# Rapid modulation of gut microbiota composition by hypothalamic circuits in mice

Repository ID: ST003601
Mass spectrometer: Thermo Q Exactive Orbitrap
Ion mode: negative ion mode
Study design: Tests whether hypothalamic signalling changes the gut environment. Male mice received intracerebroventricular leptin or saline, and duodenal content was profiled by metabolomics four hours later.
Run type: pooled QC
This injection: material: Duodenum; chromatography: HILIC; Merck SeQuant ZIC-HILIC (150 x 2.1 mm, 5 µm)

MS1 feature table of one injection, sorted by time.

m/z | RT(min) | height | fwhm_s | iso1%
182.9819 | 28.46 | 3.5e5 | 102 | -
265.8505 | 28.46 | 1.2e5 | 93 | -
187.8736 | 28.46 | 8.2e4 | 38 | -
91.9907 | 28.46 | 6.6e4 | 77 | -
183.0574 | 28.46 | 5.6e4 | 29 | -
171.8719 | 28.46 | 3.0e4 | 19 | -
187.8532 | 28.51 | 8.7e4 | 13 | -
125.8742 | 28.51 | 6.9e4 | 128 | -
228.9030 | 28.51 | 3.7e4 | 32 | -
282.9405 | 28.51 | 3.6e4 | 26 | -
228.8992 | 28.51 | 3.5e4 | 22 | -
142.9972 | 28.51 | 2.6e4 | 45 | -
191.9298 | 28.56 | 3.5e4 | 45 | -
182.9813 | 28.62 | 2.6e5 | 77 | -
182.8976 | 28.62 | 1.3e5 | 150 | -
282.8410 | 28.62 | 4.7e4 | 137 | -
190.8556 | 28.62 | 3.6e4 | 32 | -
68.0142 | 28.62 | 3.5e4 | 54 | -
191.8833 | 28.62 | 2.7e4 | 35 | -
115.0162 | 28.62 | 2.7e4 | 45 | -
178.9213 | 28.67 | 4.4e4 | 54 | -
91.0019 | 28.72 | 8.5e5 | 19 | -
126.8822 | 28.72 | 1.3e5 | 217 | -
160.8363 | 28.72 | 8.5e4 | 77 | -
112.9827 | 28.72 | 6.6e4 | 26 | -
260.8155 | 28.72 | 5.3e4 | 154 | -
232.8537 | 28.72 | 4.6e4 | 77 | -
202.9297 | 28.72 | 4.0e4 | 232 | -
128.8793 | 28.78 | 9.3e4 | 221 | -
162.8344 | 28.78 | 6.3e4 | 26 | -
188.9501 | 28.78 | 4.1e4 | 38 | -
164.0727 | 28.78 | 3.7e4 | 58 | -
129.9375 | 28.78 | 2.5e4 | 16 | -
132.8691 | 28.83 | 6.4e5 | 19 | -
181.9006 | 28.83 | 5.0e4 | 169 | -
253.8345 | 28.83 | 3.7e4 | 26 | -
191.0202 | 28.83 | 3.0e4 | 48 | -
239.9037 | 28.83 | 2.7e4 | 29 | -
151.0160 | 28.83 | 2.0e4 | 16 | -
152.8848 | 28.88 | 1.2e5 | 250 | -
162.8335 | 28.88 | 8.6e4 | 147 | -
138.0320 | 28.88 | 7.2e4 | 77 | -
137.0003 | 28.88 | 3.9e4 | 35 | -
130.0884 | 28.88 | 3.0e4 | 38 | -
228.9043 | 28.94 | 3.7e4 | 39 | -
178.9049 | 28.94 | 3.0e4 | 19 | -
171.8326 | 28.94 | 3.0e4 | 26 | -
174.0028 | 28.99 | 3.7e4 | 16 | -
216.8811 | 29.04 | 3.7e5 | 77 | -
180.9006 | 29.04 | 3.4e5 | 211 | -
195.0518 | 29.04 | 5.9e4 | 45 | -
140.0114 | 29.04 | 5.0e4 | 109 | -
224.8275 | 29.04 | 5.0e4 | 45 | -
299.9190 | 29.04 | 4.9e4 | 102 | -
182.9257 | 29.04 | 3.5e4 | 26 | -
185.8962 | 29.04 | 3.0e4 | 48 | -
132.9930 | 29.10 | 6.7e5 | 48 | -
258.8187 | 29.10 | 1.3e5 | 144 | -
193.8548 | 29.10 | 9.5e4 | 150 | -
222.8302 | 29.10 | 5.4e4 | 134 | -
220.9272 | 29.10 | 4.5e4 | 90 | -
146.9246 | 29.10 | 4.2e4 | 45 | -
217.9922 | 29.10 | 3.8e4 | 19 | -
204.9325 | 29.10 | 3.8e4 | 51 | -
280.8539 | 29.10 | 3.3e4 | 35 | -
208.9741 | 29.10 | 3.1e4 | 42 | -
222.9030 | 29.10 | 3.1e4 | 64 | -
396.1462 | 29.10 | 2.8e4 | 19 | -
159.8463 | 29.15 | 1.4e5 | 182 | -
247.9885 | 29.15 | 4.5e4 | 26 | -
234.8509 | 29.15 | 3.1e4 | 38 | -
195.8771 | 29.20 | 4.4e4 | 161 | -
112.0167 | 29.20 | 3.4e4 | 61 | -
245.8192 | 29.26 | 2.3e4 | 32 | -
165.8377 | 29.31 | 1.0e5 | 160 | -
94.0121 | 29.31 | 3.7e4 | 39 | -
232.0464 | 29.31 | 2.8e4 | 35 | -
160.8801 | 29.31 | 2.5e4 | 19 | -
263.9550 | 29.31 | 2.3e4 | 22 | -
90.9808 | 29.36 | 2.3e5 | 71 | -
136.8957 | 29.36 | 4.3e4 | 67 | -
268.0047 | 29.36 | 2.7e4 | 51 | -
82.9724 | 29.42 | 5.6e5 | 202 | -
71.0139 | 29.42 | 2.5e5 | 112 | -
183.0052 | 29.42 | 1.3e5 | 103 | -
182.9226 | 29.42 | 7.3e4 | 164 | -
98.0255 | 29.42 | 3.5e4 | 32 | -
120.9025 | 29.42 | 2.9e4 | 42 | -
164.9951 | 29.42 | 2.8e4 | 22 | -
170.8849 | 29.42 | 2.4e4 | 16 | -
91.0271 | 29.47 | 2.0e5 | 16 | -
140.9873 | 29.47 | 1.9e5 | 38 | -
262.9373 | 29.47 | 4.2e4 | 106 | -
130.0521 | 29.47 | 3.4e4 | 67 | -
198.8090 | 29.52 | 3.0e4 | 80 | -
61.9751 | 29.52 | 2.9e4 | 83 | -
282.9403 | 29.52 | 2.5e4 | 32 | -
63.9925 | 29.58 | 1.1e5 | 45 | -
114.9353 | 29.58 | 3.6e4 | 129 | -
182.9700 | 29.63 | 4.0e4 | 55 | -
